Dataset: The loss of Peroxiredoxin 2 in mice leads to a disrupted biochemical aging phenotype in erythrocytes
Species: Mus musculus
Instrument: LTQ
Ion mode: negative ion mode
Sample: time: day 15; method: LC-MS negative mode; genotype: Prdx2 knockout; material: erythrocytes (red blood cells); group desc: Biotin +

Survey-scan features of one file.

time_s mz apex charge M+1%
256 250.2 2.4e3 - -
256 507.0 2.1e3 - -
256 478.6 2.0e3 - -
256 625.8 1.9e3 - -
256 401.9 1.8e3 - -
256 451.1 1.6e3 - -
256 540.5 1.4e3 - -
256 474.4 1.4e3 - -
257 338.4 3.6e3 - -
257 331.2 2.1e3 - -
257 462.0 1.9e3 - -
257 357.7 1.6e3 - -
257 565.5 1.5e3 - -
257 415.4 1.4e3 - -
257 405.1 1.4e3 - -
257 328.5 4.5e3 - -
257 242.4 3.8e3 - -
257 370.8 2.9e3 - -
257 372.1 2.7e3 - -
257 424.6 2.0e3 - -
257 685.2 1.6e3 - -
257 513.6 1.5e3 - -
257 439.6 1.5e3 - -
257 387.5 1.5e3 - -
257 420.9 1.4e3 - -
257 414.9 1.4e3 - -
257 541.6 1.4e3 - -
257 693.9 1.3e3 - -
257 371.2 2.4e3 - -
257 303.4 2.3e3 - -
257 566.7 1.5e3 - -
257 240.1 1.5e3 - -
257 594.6 1.3e3 - -
258 286.7 3.3e3 1 31
258 394.5 2.6e3 - -
258 484.5 2.3e3 - -
258 341.2 2.0e3 - -
258 409.8 1.7e3 - -
258 356.0 1.7e3 - -
258 344.0 1.6e3 - -
258 429.0 1.5e3 - -
258 600.4 1.4e3 - -
258 372.7 4.6e3 - -
258 326.3 2.7e3 - -
258 460.7 1.9e3 - -
258 274.1 1.6e3 - -
258 453.1 1.6e3 - -
258 294.2 1.6e3 - -
258 586.5 1.6e3 - -
258 542.6 1.5e3 - -
258 563.4 1.4e3 - -
258 414.4 1.4e3 - -
259 127.2 6.6e3 - -
259 462.5 2.4e3 1 48
259 376.2 2.1e3 - -
259 496.4 1.7e3 - -
259 486.0 1.6e3 - -
259 195.1 5.8e3 - -
259 416.3 4.4e3 - -
259 440.8 3.2e3 - -
259 333.7 3.2e3 - -
259 309.2 2.5e3 - -
259 418.9 2.1e3 - -
259 288.9 1.9e3 - -
259 443.7 1.9e3 - -
259 524.0 1.8e3 - -
259 663.7 1.5e3 - -
259 522.8 1.5e3 - -
259 485.0 1.5e3 - -
260 416.0 3.7e3 - -
260 379.2 1.6e3 - -
260 608.4 1.4e3 - -
260 308.6 2.6e3 - -
260 439.9 2.3e3 - -
260 438.8 1.8e3 - -
260 442.6 1.6e3 - -
260 480.3 1.6e3 - -
260 327.8 1.5e3 - -
260 585.9 1.4e3 - -
260 373.6 1.4e3 - -
260 647.9 1.4e3 - -
260 460.3 1.3e3 - -
261 424.6 2.4e3 - -
261 340.5 2.1e3 - -
261 413.9 1.9e3 - -
261 612.7 1.8e3 - -
261 620.3 1.8e3 - -
261 351.5 1.8e3 - -
261 564.7 1.6e3 - -
261 332.4 1.6e3 - -
261 448.1 1.6e3 - -
261 532.1 1.6e3 - -
261 336.8 1.6e3 - -
261 392.9 1.5e3 - -
261 261.2 7.3e3 - -
261 345.1 2.9e3 - -
261 434.4 2.1e3 - -
261 486.8 1.3e3 - -
262 944.4 7.0e3 1 52
262 300.5 3.0e3 - -
262 416.6 1.5e3 - -
262 577.7 1.4e3 - -
262 457.7 1.4e3 - -
262 589.9 1.4e3 - -
262 368.5 1.4e3 - -
262 650.6 1.3e3 1 61
262 618.7 4.6e3 - -
262 248.2 4.1e3 - -
262 534.3 3.0e3 1 55
262 399.1 2.7e3 - -
262 533.5 1.8e3 - -
262 323.6 1.7e3 - -
262 549.4 1.5e3 - -
262 562.5 1.4e3 - -
262 144.3 5.6e3 - -
262 225.2 5.2e3 - -
262 618.2 3.9e3 - -
262 333.5 3.7e3 - -
262 258.3 3.6e3 - -
262 327.1 3.6e3 - -
262 260.3 2.2e3 - -
262 394.6 2.2e3 - -
262 488.0 1.4e3 - -
262 441.6 1.4e3 - -
262 563.8 1.4e3 - -
262 575.5 1.3e3 - -
263 228.3 7.1e3 - -
263 271.2 6.4e3 - -
263 316.4 4.0e3 - -
263 285.3 3.7e3 - -
263 275.1 2.8e3 - -
263 392.5 2.4e3 1 41
263 385.1 1.9e3 - -
263 447.2 1.6e3 - -
263 622.5 1.6e3 - -
263 288.7 1.6e3 - -
263 337.2 1.6e3 - -
263 659.2 1.4e3 - -
263 611.5 1.3e3 - -
263 463.3 1.3e3 - -
263 259.1 4.8e3 - -
263 363.1 2.6e3 - -
263 623.5 2.2e3 - -
263 509.1 2.1e3 - -
263 539.7 2.0e3 - -
263 344.1 2.0e3 - -
263 399.6 1.8e3 - -
263 412.6 1.7e3 - -
263 348.1 1.7e3 - -
263 546.3 1.6e3 - -
263 360.8 1.5e3 - -
263 480.5 1.4e3 - -
263 544.0 1.4e3 - -
264 400.9 4.5e3 - -
264 100.2 3.4e3 - -
264 516.5 2.7e3 - -
264 315.1 2.6e3 - -
264 236.1 2.1e3 - -
264 341.3 1.9e3 - -
264 307.2 1.8e3 - -
264 431.0 1.7e3 - -
264 438.0 1.5e3 - -
264 620.7 1.4e3 - -
264 374.8 5.0e3 - -
264 326.7 3.8e3 - -
264 320.6 3.7e3 - -
264 432.8 2.6e3 - -
264 302.2 2.2e3 - -
264 325.1 2.1e3 - -
264 517.5 2.0e3 - -
264 647.2 1.8e3 - -
264 459.0 1.7e3 - -
264 673.2 1.7e3 - -
264 704.5 1.5e3 - -
264 558.7 1.4e3 - -
264 422.4 1.4e3 - -
265 323.0 1.9e3 - -
265 426.7 1.8e3 - -
265 429.5 1.8e3 - -
265 347.1 1.6e3 - -
265 381.3 1.5e3 - -
265 425.5 1.4e3 - -
265 356.1 3.1e3 - -
265 406.6 1.8e3 - -
265 550.7 1.5e3 - -
265 638.9 1.4e3 - -
265 614.5 1.4e3 - -
266 206.3 5.6e3 - -
266 418.3 5.3e3 - -
266 330.6 3.4e3 - -
266 342.9 2.6e3 - -
266 541.0 1.9e3 - -
266 524.1 1.8e3 - -
266 407.5 1.8e3 - -
266 439.1 1.4e3 - -
266 568.4 1.3e3 1 54
266 367.4 2.3e3 - -
266 436.9 2.1e3 - -
266 435.5 2.1e3 - -
266 362.1 1.9e3 - -
266 335.8 1.8e3 - -
266 110.2 1.7e3 - -
266 438.3 1.7e3 - -
266 473.7 1.6e3 - -
266 501.1 1.6e3 - -
266 354.8 1.4e3 - -
266 371.5 1.3e3 - -
266 350.3 2.2e3 - -
266 252.1 2.1e3 - -
266 584.2 1.8e3 - -
266 620.1 1.6e3 - -
266 600.4 1.4e3 - -
266 505.1 1.4e3 - -
266 445.7 1.3e3 - -
267 257.2 8.2e3 - -
267 338.4 3.4e3 - -
267 413.5 1.8e3 - -
267 351.0 1.7e3 - -
267 736.4 1.7e3 - -
267 387.8 1.7e3 - -
267 458.7 1.6e3 - -
267 546.7 1.5e3 - -
267 490.8 1.5e3 - -
267 434.6 1.4e3 - -
267 621.8 1.4e3 - -
267 262.2 5.3e3 - -
267 329.0 4.3e3 - -
267 386.9 2.6e3 - -
267 392.9 2.5e3 - -
267 347.7 2.5e3 - -
267 263.2 2.5e3 - -
267 558.3 2.3e3 - -
267 366.6 2.1e3 - -
267 328.1 1.9e3 - -
267 586.2 1.8e3 - -
267 655.4 1.7e3 - -
268 239.1 1.0e4 1 21
268 387.4 2.1e3 - -
268 607.1 1.5e3 - -
268 506.6 1.4e3 - -
268 388.6 1.4e3 - -
268 341.0 2.4e3 - -
268 556.3 1.8e3 - -
268 627.4 1.5e3 - -
269 363.2 2.2e3 - -
269 412.4 2.1e3 - -
269 478.5 2.0e3 - -
269 399.9 2.0e3 - -
269 423.5 1.8e3 - -
269 700.8 1.7e3 - -
269 354.5 1.7e3 - -
269 470.9 1.7e3 - -
269 404.4 1.6e3 - -
269 402.4 2.3e3 - -
269 540.5 2.2e3 - -
269 456.2 1.8e3 - -
269 519.6 1.8e3 - -
269 574.6 1.7e3 - -
269 483.6 1.5e3 - -
269 624.5 1.4e3 - -
270 345.0 4.0e3 - -
270 384.8 2.5e3 - -
270 434.0 2.4e3 - -
270 398.9 2.4e3 - -
270 626.6 1.9e3 - -
270 361.2 1.7e3 - -
270 435.2 1.6e3 - -
270 586.6 1.3e3 - -
270 502.5 2.7e3 - -
270 385.9 2.0e3 - -
270 289.1 1.8e3 - -
270 353.3 1.6e3 - -
270 322.7 1.6e3 - -
270 534.5 1.6e3 - -
270 492.7 1.3e3 - -
271 144.3 5.8e3 - -
271 250.3 4.5e3 - -
271 370.5 2.1e3 - -
271 332.5 2.0e3 - -
271 392.5 2.0e3 - -
271 713.6 2.0e3 - -
271 349.0 1.9e3 - -
271 592.4 1.8e3 1 42
271 441.6 1.7e3 - -
271 541.6 1.5e3 - -
271 310.2 1.5e3 - -
271 504.5 1.4e3 - -
271 288.1 1.3e3 - -
271 350.6 2.8e3 - -
271 355.3 2.4e3 - -
271 542.4 1.8e3 - -
271 495.5 1.7e3 - -
271 454.3 1.7e3 - -
271 446.0 1.6e3 - -
271 353.6 1.5e3 - -
271 507.0 1.5e3 - -
271 522.9 1.4e3 - -
271 492.2 1.3e3 - -
271 455.5 1.3e3 - -
271 122.4 1.3e4 - -
271 293.1 7.3e3 1 24
271 373.0 3.4e3 - -
271 399.5 2.5e3 - -
271 377.0 2.0e3 - -
271 251.8 1.7e3 - -
271 498.9 1.7e3 - -
271 372.1 1.6e3 - -
271 572.7 1.5e3 - -
271 455.1 1.5e3 - -
272 457.2 1.3e4 1 35
272 329.1 4.9e3 - -
272 286.6 4.0e3 - -
272 268.2 2.5e3 - -
272 670.2 2.5e3 - -
272 414.5 2.0e3 - -
272 528.2 1.8e3 - -
272 321.4 1.5e3 - -
272 722.1 1.5e3 - -
272 393.4 1.4e3 - -
272 529.1 1.3e3 - -
272 378.5 3.2e3 - -
272 546.6 2.1e3 - -
272 479.5 1.9e3 - -
272 342.2 1.6e3 - -
272 466.9 1.6e3 - -
272 497.9 1.3e3 - -
273 311.3 8.0e3 - -
273 316.5 4.5e3 - -
273 343.5 2.1e3 - -
273 501.7 1.9e3 - -
273 428.8 1.9e3 - -
273 612.7 1.8e3 - -
273 623.4 1.8e3 - -
273 443.5 1.8e3 - -
273 423.7 1.4e3 - -
273 301.1 4.0e3 - -
273 403.3 2.2e3 - -
273 396.0 2.2e3 - -
273 590.5 2.1e3 - -
273 548.1 2.0e3 - -
273 447.1 1.9e3 - -
273 510.5 1.6e3 - -
273 595.2 1.5e3 - -
273 472.7 1.4e3 - -
273 690.9 1.4e3 - -
274 174.3 1.1e4 - -
274 250.3 6.1e3 - -
274 340.8 3.1e3 - -
274 352.3 2.8e3 - -
274 523.7 2.5e3 - -
274 419.4 1.9e3 - -
274 259.5 1.8e3 - -
274 528.5 1.6e3 - -
274 326.2 3.1e3 - -
274 474.3 2.6e3 - -
274 518.5 2.4e3 - -
274 525.9 2.3e3 - -
274 358.9 2.3e3 - -
274 305.1 2.0e3 - -
274 375.3 1.8e3 - -
274 577.8 1.7e3 - -
274 430.6 1.7e3 - -
274 412.7 1.6e3 - -
274 435.7 1.5e3 - -
274 466.5 1.5e3 - -
274 579.0 1.5e3 - -
274 631.0 1.4e3 - -
274 521.0 1.3e3 - -
275 356.7 5.6e3 - -
275 287.3 2.3e3 - -
275 442.7 2.1e3 - -
275 407.8 2.0e3 - -
275 332.7 1.9e3 - -
275 588.6 1.8e3 - -
275 704.7 1.8e3 - -
275 238.3 1.6e3 - -
275 575.7 1.5e3 - -
275 656.7 1.4e3 - -
275 452.1 2.9e3 - -
275 517.6 1.8e3 - -
275 384.5 1.7e3 - -
275 648.7 1.3e3 - -
275 345.6 1.3e3 - -
276 476.3 2.9e3 - -
276 432.8 1.7e3 - -
276 389.0 1.7e3 - -
276 303.6 1.7e3 - -
276 337.8 1.7e3 - -
276 382.4 1.7e3 - -
276 454.7 1.6e3 - -
276 376.2 1.4e3 - -
276 633.0 1.4e3 - -
276 793.8 1.3e3 - -
276 239.1 5.9e3 - -
276 327.1 4.3e3 - -
276 417.4 3.1e3 - -
276 272.7 2.7e3 - -
276 673.1 2.4e3 - -
276 477.5 1.8e3 - -
276 474.8 1.7e3 - -
